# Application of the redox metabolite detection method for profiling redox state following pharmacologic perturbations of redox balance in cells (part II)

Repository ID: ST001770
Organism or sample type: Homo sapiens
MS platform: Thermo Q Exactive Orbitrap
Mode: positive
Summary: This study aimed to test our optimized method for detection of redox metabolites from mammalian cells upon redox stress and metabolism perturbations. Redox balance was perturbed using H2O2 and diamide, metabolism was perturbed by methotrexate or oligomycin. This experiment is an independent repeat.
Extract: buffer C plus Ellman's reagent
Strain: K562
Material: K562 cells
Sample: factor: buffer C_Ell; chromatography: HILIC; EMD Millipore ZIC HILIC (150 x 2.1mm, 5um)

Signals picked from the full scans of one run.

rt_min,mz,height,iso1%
0.09,74.096,8.5e7,-
0.32,74.096,7.0e7,-
0.52,74.096,6.4e7,0
0.54,128.953,1.2e6,-
0.67,118.086,1.5e6,-
0.69,128.953,1.4e6,-
0.72,74.096,5.6e7,-
0.87,74.096,5.1e7,-
0.94,118.086,1.3e6,-
1.10,74.096,5.1e7,0
1.17,113.107,1.3e6,-
1.32,74.096,4.6e7,-
1.32,118.086,1.5e6,-
1.50,74.096,4.3e7,-
1.61,660.995,3.0e6,-
1.61,704.777,2.0e6,-
1.61,760.903,1.7e6,-
1.61,577.518,1.6e6,-
1.64,701.190,6.9e7,123
1.64,681.843,6.8e7,112
1.64,662.496,6.3e7,118
1.64,720.537,5.8e7,122
1.64,643.148,5.2e7,122
1.64,623.801,4.4e7,95
1.64,739.885,4.4e7,140
1.64,759.231,3.3e7,158
1.64,604.454,2.8e7,104
1.64,778.579,2.1e7,127
1.64,585.107,1.8e7,86
1.64,926.686,1.6e7,99
1.64,955.706,1.5e7,100
1.64,868.643,1.5e7,95
1.64,897.664,1.4e7,112
1.64,797.926,1.3e7,149
1.64,810.599,1.2e7,51
1.64,839.624,1.1e7,78
1.64,603.204,1.1e7,50
1.64,588.694,1.0e7,52
1.64,617.714,9.5e6,47
1.64,565.759,8.8e6,111
1.64,574.183,8.7e6,41
1.64,617.965,7.8e6,-
1.64,588.443,7.7e6,83
1.64,817.274,7.4e6,155
1.64,573.932,7.0e6,66
1.64,632.225,6.6e6,59
1.64,984.727,6.5e6,116
1.64,602.953,6.3e6,105
1.64,631.974,6.1e6,107
1.64,617.463,5.5e6,38
1.64,646.735,5.4e6,-
1.64,836.954,5.1e6,100
1.64,661.246,5.1e6,48
1.64,546.413,4.7e6,81
1.64,661.496,4.4e6,-
1.64,781.582,4.3e6,95
1.64,559.422,3.9e6,71
1.64,559.673,3.9e6,40
1.64,850.601,3.7e6,-
1.64,675.756,3.4e6,-
1.64,646.484,3.2e6,119
1.64,675.505,2.6e6,78
1.64,750.538,2.6e6,64
1.64,77.947,2.4e6,-
1.64,75.797,2.3e6,-
1.64,73.647,2.2e6,-
1.64,77.945,2.2e6,-
1.64,752.559,2.1e6,88
1.64,545.163,2.1e6,-
1.64,690.266,2.1e6,-
1.64,80.096,2.0e6,-
1.64,75.760,2.0e6,-
1.64,73.610,1.9e6,-
1.64,71.498,1.9e6,-
1.64,855.968,1.8e6,223
1.64,75.796,1.8e6,-
1.64,719.539,1.8e6,-
1.64,77.910,1.8e6,-
1.64,82.246,1.8e6,-
1.64,748.523,1.8e6,51
1.64,75.759,1.8e6,-
1.64,77.908,1.8e6,-
1.64,647.237,1.8e6,-
1.64,875.650,1.8e6,-
1.64,73.646,1.8e6,-
1.64,80.095,1.8e6,-
1.64,80.059,1.6e6,-
1.64,82.245,1.6e6,-
1.64,527.066,1.5e6,-
1.64,723.540,1.5e6,68
1.64,690.016,1.5e6,106
1.64,71.460,1.5e6,-
1.64,71.496,1.5e6,-
1.64,73.609,1.5e6,-
1.64,77.984,1.5e6,-
1.64,584.437,1.4e6,-
1.64,75.834,1.4e6,-
1.64,805.545,1.4e6,-
1.64,80.058,1.3e6,-
1.64,82.209,1.3e6,-
